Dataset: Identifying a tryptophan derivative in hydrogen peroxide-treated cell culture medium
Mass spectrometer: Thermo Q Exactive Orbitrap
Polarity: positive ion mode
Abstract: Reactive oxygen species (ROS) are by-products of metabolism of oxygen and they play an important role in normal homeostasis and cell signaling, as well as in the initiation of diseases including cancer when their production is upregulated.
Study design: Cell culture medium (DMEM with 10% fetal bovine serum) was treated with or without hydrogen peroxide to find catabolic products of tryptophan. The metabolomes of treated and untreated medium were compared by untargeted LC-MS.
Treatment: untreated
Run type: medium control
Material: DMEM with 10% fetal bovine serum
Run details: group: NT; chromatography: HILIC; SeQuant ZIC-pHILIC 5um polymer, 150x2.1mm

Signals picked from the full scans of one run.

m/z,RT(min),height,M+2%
904.779,8.86,2.6e4,-
110.060,8.86,2.6e4,-
162.050,8.88,3.5e5,-
167.069,8.88,3.5e5,-
166.072,8.88,3.1e5,7
96.081,8.88,1.6e5,-
196.063,8.88,1.2e5,-
374.212,8.88,8.1e4,-
76.088,8.88,6.7e4,-
213.094,8.88,6.2e4,-
298.160,8.88,5.6e4,-
373.137,8.88,4.5e4,-
263.145,8.88,4.1e4,-
206.102,8.88,4.1e4,-
126.104,8.88,4.1e4,-
126.104,8.88,3.8e4,-
337.113,8.88,3.7e4,-
380.226,8.88,3.4e4,-
320.142,8.88,3.4e4,-
320.151,8.88,3.2e4,-
312.169,8.88,3.2e4,-
307.077,8.91,3.7e5,-
238.085,8.91,1.4e5,-
159.112,8.91,1.1e5,-
116.093,8.91,1.0e5,-
80.050,8.91,7.0e4,-
72.048,8.91,4.8e4,-
394.206,8.91,4.3e4,-
467.188,8.91,3.9e4,-
126.077,8.91,2.7e4,-
72.070,8.93,3.3e5,-
116.048,8.93,2.4e5,-
212.151,8.93,1.6e5,-
168.063,8.93,4.6e4,-
119.060,8.93,4.3e4,-
188.054,8.93,3.7e4,-
114.038,8.93,3.1e4,-
207.099,8.93,2.8e4,-
152.056,8.95,8.5e4,-
286.092,8.95,4.8e4,-
168.066,8.95,3.9e4,-
904.793,8.95,2.7e4,-
285.095,8.97,3.2e5,-
306.080,8.97,3.0e5,21
284.098,8.97,2.5e5,-
153.053,8.97,1.2e5,-
103.955,8.97,3.8e4,-
165.088,8.97,3.5e4,-
95.024,8.99,2.7e5,-
322.053,8.99,7.2e4,-
291.639,8.99,7.0e4,-
71.073,8.99,5.6e4,-
469.275,8.99,4.2e4,-
323.051,9.01,7.9e4,-
84.064,9.01,5.3e4,-
166.097,9.01,3.1e4,-
71.069,9.04,2.0e5,-
117.081,9.04,8.3e4,-
71.052,9.04,7.8e4,-
70.055,9.04,7.4e4,-
74.079,9.04,4.9e4,-
236.148,9.04,4.6e4,-
109.076,9.04,3.4e4,-
116.720,9.04,3.4e4,-
116.002,9.07,3.1e5,-
116.998,9.07,3.1e5,-
116.138,9.07,2.8e5,-
117.136,9.07,2.8e5,-
122.011,9.07,2.2e5,-
122.157,9.07,1.9e5,-
158.094,9.07,1.0e5,-
116.222,9.07,8.6e4,-
115.919,9.07,7.7e4,-
600.281,9.07,6.7e4,-
115.980,9.07,6.6e4,-
116.055,9.07,5.5e4,-
279.253,9.07,4.7e4,-
157.080,9.07,3.8e4,-
88.357,9.07,3.7e4,-
133.843,9.07,3.6e4,-
116.415,9.07,3.4e4,-
111.417,9.07,3.4e4,-
186.937,9.07,3.4e4,-
328.154,9.09,2.8e5,-
116.025,9.09,1.3e5,-
241.154,9.09,1.2e5,-
70.055,9.09,1.1e5,-
71.052,9.09,1.1e5,-
74.073,9.09,8.4e4,-
220.015,9.09,7.8e4,-
219.018,9.09,7.7e4,-
225.032,9.09,6.1e4,-
115.725,9.09,6.0e4,-
121.986,9.09,5.8e4,-
124.041,9.09,5.6e4,-
116.717,9.09,5.5e4,-
116.418,9.09,5.3e4,-
220.092,9.09,4.9e4,-
222.013,9.09,4.8e4,-
254.112,9.09,4.1e4,-
256.107,9.09,4.1e4,-
279.257,9.09,4.1e4,-
328.160,9.09,3.8e4,-
121.711,9.09,3.7e4,-
201.023,9.09,3.4e4,-
620.289,9.09,2.9e4,-
78.268,9.09,2.8e4,-
139.049,9.12,2.3e5,-
161.031,9.12,1.5e5,-
237.147,9.12,1.4e5,-
231.133,9.12,1.4e5,-
233.127,9.12,1.4e5,-
144.066,9.12,1.3e5,-
163.110,9.12,1.3e5,-
238.144,9.12,1.3e5,-
194.047,9.12,7.2e4,-
75.088,9.12,6.1e4,-
353.434,9.12,5.7e4,-
243.161,9.12,5.6e4,-
221.016,9.12,5.1e4,-
461.625,9.12,4.9e4,-
186.939,9.12,4.7e4,-
123.160,9.12,4.1e4,-
237.067,9.12,3.8e4,-
200.061,9.12,3.7e4,-
120.075,9.12,3.7e4,-
115.405,9.12,3.7e4,-
258.109,9.12,3.6e4,-
102.088,9.12,3.4e4,-
100.531,9.12,3.3e4,-
100.530,9.12,3.0e4,-
232.130,9.14,2.4e5,-
138.052,9.14,1.9e5,-
160.034,9.14,1.6e5,-
157.096,9.14,1.6e5,-
333.171,9.14,1.5e5,-
123.088,9.14,7.1e4,-
195.044,9.14,6.9e4,-
904.786,9.14,6.2e4,-
117.419,9.14,5.2e4,-
226.195,9.14,4.2e4,-
133.843,9.14,3.8e4,-
112.051,9.14,3.3e4,-
119.975,9.14,3.1e4,-
69.813,9.14,3.0e4,-
116.116,9.16,1.0e5,-
189.122,9.16,9.3e4,-
116.161,9.16,8.7e4,-
166.048,9.16,8.2e4,-
75.064,9.16,5.7e4,-
116.088,9.16,4.2e4,-
115.728,9.16,3.5e4,-
194.102,9.16,3.2e4,-
99.057,9.16,2.9e4,-
133.099,9.16,2.8e4,-
158.092,9.19,3.3e5,-
327.157,9.19,2.5e5,-
628.326,9.19,4.8e4,-
213.093,9.19,4.7e4,-
353.430,9.19,4.5e4,-
209.153,9.19,3.3e4,-
74.109,9.19,2.9e4,-
78.268,9.19,2.7e4,-
117.045,9.21,2.8e5,-
174.084,9.21,2.3e5,-
117.114,9.21,1.1e5,-
123.055,9.21,7.7e4,-
117.159,9.21,6.2e4,-
266.075,9.21,6.1e4,-
125.038,9.21,5.5e4,-
98.060,9.21,4.6e4,-
904.797,9.21,3.8e4,-
226.198,9.21,3.5e4,-
174.127,9.23,4.1e4,-
195.122,9.23,3.5e4,-
130.966,9.25,7.3e4,-
437.131,9.25,3.0e4,-
124.041,9.27,4.8e4,-
186.185,9.27,3.6e4,-
177.087,9.27,3.2e4,-
265.030,9.27,3.1e4,-
628.317,9.27,2.8e4,-
444.403,9.27,2.8e4,-
102.034,9.27,2.6e4,-
116.048,9.30,3.3e5,-
181.947,9.30,1.5e5,-
182.214,9.30,1.0e5,-
136.104,9.30,9.5e4,-
165.092,9.30,8.7e4,-
229.154,9.30,4.9e4,-
107.049,9.30,4.0e4,-
211.926,9.30,4.0e4,-
401.101,9.30,3.8e4,-
123.068,9.30,3.7e4,-
91.030,9.30,3.6e4,-
270.085,9.30,3.2e4,-
219.110,9.30,2.6e4,-
174.160,9.32,2.3e5,-
192.155,9.32,1.6e5,-
130.159,9.32,1.4e5,-
103.055,9.32,7.2e4,-
220.036,9.32,6.4e4,-
191.111,9.32,5.9e4,-
288.202,9.32,5.0e4,-
215.222,9.32,4.4e4,-
191.962,9.32,3.4e4,-
109.076,9.32,3.0e4,-
256.080,9.32,2.9e4,-
341.071,9.32,2.9e4,-
220.107,9.32,2.6e4,-
121.065,9.35,1.8e5,-
236.071,9.35,1.7e5,-
223.107,9.35,1.0e5,-
260.057,9.35,8.9e4,-
164.070,9.35,5.3e4,-
261.054,9.35,5.0e4,-
188.070,9.35,2.9e4,-
190.101,9.35,2.7e4,-
168.068,9.35,2.7e4,-
127.076,9.38,2.5e5,-
250.050,9.38,2.3e5,-
98.078,9.38,2.0e5,-
156.074,9.38,2.0e5,-
212.038,9.38,1.8e5,-
170.092,9.38,1.2e5,-
373.181,9.38,1.0e5,-
137.060,9.38,9.6e4,-
144.096,9.38,8.9e4,-
175.057,9.38,7.1e4,-
385.135,9.38,7.1e4,-
298.047,9.38,6.6e4,-
73.077,9.38,5.9e4,-
286.102,9.38,5.7e4,-
213.094,9.38,5.2e4,-
429.099,9.38,4.6e4,-
106.087,9.38,4.0e4,-
186.123,9.38,3.7e4,-
74.085,9.38,2.9e4,-
149.023,9.38,2.9e4,-
150.112,9.38,2.9e4,-
220.070,9.40,3.0e5,-
183.078,9.40,2.5e5,10
134.081,9.40,1.9e5,-
393.168,9.40,1.9e5,24
363.154,9.40,1.4e5,-
173.081,9.40,9.7e4,-
218.101,9.40,9.6e4,-
101.070,9.40,8.6e4,-
194.112,9.40,7.3e4,-
403.195,9.40,6.2e4,-
249.120,9.40,6.1e4,-
337.064,9.40,5.4e4,-
206.081,9.40,4.7e4,-
139.119,9.40,4.5e4,-
109.065,9.40,4.3e4,-
409.175,9.40,4.2e4,-
228.195,9.40,4.1e4,-
199.086,9.40,4.0e4,-
140.082,9.40,3.7e4,-
127.087,9.40,3.6e4,-
233.134,9.40,3.2e4,-
166.064,9.40,3.2e4,-
376.142,9.40,2.9e4,-
426.149,9.40,2.7e4,-
121.040,9.40,2.6e4,-
128.071,9.40,2.6e4,-
198.138,9.43,1.7e5,-
344.133,9.43,1.1e5,-
366.115,9.43,6.8e4,-
302.080,9.43,5.3e4,-
242.018,9.43,4.0e4,-
124.085,9.43,3.9e4,-
123.069,9.43,3.8e4,-
191.091,9.43,3.3e4,-
172.096,9.43,3.0e4,-
194.117,9.43,3.0e4,-
131.118,9.43,2.8e4,-
354.160,9.43,2.7e4,-
383.216,9.43,2.6e4,-
248.125,9.45,8.5e4,-
146.081,9.45,5.6e4,-
260.196,9.45,5.4e4,-
403.170,9.45,3.6e4,-
302.135,9.45,3.4e4,-
192.061,9.47,1.2e5,-
198.039,9.47,1.1e5,-
247.128,9.47,7.5e4,-
243.108,9.47,5.3e4,-
162.074,9.47,4.4e4,-
208.137,9.47,2.9e4,-
309.056,9.47,2.8e4,-
156.076,9.49,7.0e4,-
162.089,9.49,6.8e4,-
136.105,9.49,6.3e4,-
248.026,9.49,5.8e4,-
103.033,9.49,4.6e4,-
222.097,9.51,1.1e5,-
138.055,9.51,7.1e4,-
145.013,9.51,2.9e4,-
245.125,9.53,1.2e5,-
246.122,9.53,1.1e5,-
205.083,9.53,8.5e4,-
117.074,9.53,2.9e4,-
145.014,9.53,2.7e4,-
315.157,9.53,2.7e4,-
186.076,9.55,9.7e4,-
160.133,9.55,6.3e4,-
260.113,9.55,2.7e4,-
212.039,9.58,1.3e5,-
86.061,9.60,9.3e4,-
162.150,9.60,6.0e4,-
260.052,9.60,5.2e4,-
373.106,9.60,3.9e4,-
406.188,9.60,3.8e4,-
259.116,9.60,3.0e4,-
166.064,9.60,2.8e4,-
110.072,9.62,6.8e4,-
233.062,9.62,4.8e4,-
165.088,9.62,4.7e4,-
371.112,9.62,3.0e4,-
148.097,9.64,2.1e5,-
166.086,9.64,4.0e4,-
144.927,9.64,3.2e4,-
146.149,9.64,2.9e4,-
128.953,9.67,3.3e5,-
164.067,9.67,3.1e5,-
137.984,9.67,4.9e4,-
576.087,9.67,4.3e4,-
122.006,9.67,4.1e4,-
372.109,9.67,4.0e4,-
166.980,9.67,3.5e4,-
396.915,9.67,3.1e4,-
344.090,9.69,1.9e5,9
345.087,9.69,1.7e5,-
277.088,9.69,9.0e4,-
141.051,9.69,7.4e4,-
575.090,9.69,6.0e4,-
574.094,9.69,5.3e4,-
141.029,9.69,4.5e4,-
333.071,9.69,3.3e4,-
278.902,9.69,2.8e4,-
350.087,9.71,1.2e5,-
220.063,9.71,1.1e5,-
166.013,9.71,7.6e4,-
289.048,9.71,7.5e4,-
597.212,9.71,6.5e4,-
224.070,9.71,5.0e4,-
269.039,9.74,2.9e5,-
328.105,9.74,2.2e5,-
98.985,9.74,7.4e4,-
291.021,9.76,9.8e4,-
598.210,9.76,5.2e4,-
596.215,9.76,3.4e4,-
274.186,9.76,3.3e4,-
173.021,9.76,2.8e4,-
203.102,9.78,1.3e5,-
164.982,9.78,5.2e4,-
73.077,9.78,4.0e4,-
187.987,9.78,2.8e4,-
166.130,9.78,2.6e4,-
204.099,9.81,1.4e5,-
134.118,9.81,8.4e4,-
323.103,9.83,2.0e5,-
322.106,9.83,1.3e5,-
188.083,9.83,8.1e4,-
250.009,9.83,6.4e4,-
124.041,9.83,4.1e4,-
101.071,9.83,3.8e4,-
213.093,9.83,3.5e4,-
121.958,9.83,2.9e4,-
331.098,9.85,3.7e5,8
167.050,9.85,2.7e5,-
377.140,9.85,2.6e5,9
175.107,9.85,1.5e5,-
212.039,9.85,1.2e5,-
399.122,9.85,9.6e4,-
194.048,9.85,9.2e4,-
375.062,9.85,8.7e4,-
244.030,9.85,8.1e4,-
180.044,9.85,7.5e4,-
194.084,9.85,7.0e4,-
148.042,9.85,5.8e4,-
369.045,9.85,5.6e4,-
397.044,9.85,5.0e4,-
375.050,9.85,4.7e4,-
171.064,9.85,3.6e4,-
286.052,9.85,3.6e4,-
189.034,9.85,3.5e4,-
421.104,9.85,3.4e4,-
147.983,9.85,3.0e4,-
154.043,9.85,2.9e4,-
103.956,9.85,2.9e4,-
147.076,9.85,2.9e4,-
197.089,9.85,2.6e4,-
167.053,9.87,3.0e5,-
117.068,9.87,1.7e5,-
229.049,9.87,8.3e4,-
146.165,9.87,4.5e4,-
213.015,9.87,4.0e4,-
243.992,9.87,3.9e4,-
